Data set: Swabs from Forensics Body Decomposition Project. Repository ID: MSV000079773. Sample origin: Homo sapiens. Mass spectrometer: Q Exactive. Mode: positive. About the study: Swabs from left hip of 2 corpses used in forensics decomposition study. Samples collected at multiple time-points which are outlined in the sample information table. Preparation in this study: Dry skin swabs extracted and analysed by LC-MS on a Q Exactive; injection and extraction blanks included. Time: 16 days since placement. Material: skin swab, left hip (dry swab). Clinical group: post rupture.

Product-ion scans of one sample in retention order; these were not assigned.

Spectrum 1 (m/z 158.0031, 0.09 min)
125.0026|100 / 106.9922|43 / 97.0080|33 /
128.9508|14 / 146.9612|11 / 113.9639|10 /
131.9742|8 / 78.9976|8 / 135.9453|7 /
153.9578|7

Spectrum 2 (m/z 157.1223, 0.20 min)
97.1016|100 / 139.1118|93 / 83.0496|85 /
95.0860|84 / 157.1244|82 / 97.0653|77 /
81.0706|74 / 83.0861|71 / 93.0703|71 /
79.0548|44

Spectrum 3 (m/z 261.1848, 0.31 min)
261.1844|100 / 149.0234|24 / 205.1250|12 /
95.0866|5 / 109.1025|3 / 219.1771|3 /
107.0504|3 / 120.0819|3 / 87.0452|3 /
256.2144|2

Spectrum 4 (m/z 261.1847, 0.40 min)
261.1845|100 / 149.0233|20 / 205.1245|10 /
116.0538|4 / 81.0710|4 / 95.0866|3 /
150.0279|3 / 161.9884|2 / 105.0709|2

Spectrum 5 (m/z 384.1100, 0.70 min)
252.0723|100 / 305.1564|23 / 384.1144|15 /
253.0752|13 / 162.0770|9 / 234.0619|9 /
136.0616|8 / 367.1115|7 / 206.0668|6 /
192.0514|5

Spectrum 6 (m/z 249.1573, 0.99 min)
136.0733|100 / 121.0286|17 / 86.0978|16 /
170.1200|11 / 118.0866|10 / 249.1601|9 /
84.0821|9 / 232.1544|9 / 103.0405|6 /
137.0773|6

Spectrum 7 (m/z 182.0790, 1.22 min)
113.9639|100 / 131.9742|58 / 159.9690|33 /
141.9586|22 / 182.0789|20 / 123.0441|18 /
136.0756|13 / 90.9481|10 / 176.9806|10 /
95.0495|7

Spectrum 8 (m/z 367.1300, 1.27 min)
321.1217|100 / 277.0955|27 / 233.0694|16 /
322.1250|16 / 207.0541|14 / 251.0799|12 /
163.0299|5 / 120.0809|5 / 189.0462|4

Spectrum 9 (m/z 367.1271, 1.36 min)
321.1215|100 / 277.1007|26 / 233.0734|18 /
322.1314|16 / 207.0572|13 / 251.0845|12 /
163.0303|5 / 189.0463|5

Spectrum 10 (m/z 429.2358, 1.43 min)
215.1387|100 / 86.0969|18 / 114.0664|18 /
216.1425|17 / 187.1098|8 / 116.0720|7 /
349.1892|7 / 140.0695|7 / 84.0820|5

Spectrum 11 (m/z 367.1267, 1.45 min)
321.1216|100 / 277.0955|25 / 233.0693|18 /
322.1251|17 / 251.0798|12 / 207.0538|11 /
163.0276|5 / 189.0430|4

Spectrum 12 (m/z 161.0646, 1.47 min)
161.0645|100 / 139.9820|91 / 144.0806|82 /
139.0515|68 / 116.9663|36 / 126.0438|29 /
138.9858|14 / 137.9868|13 / 80.9455|12 /
145.0841|11
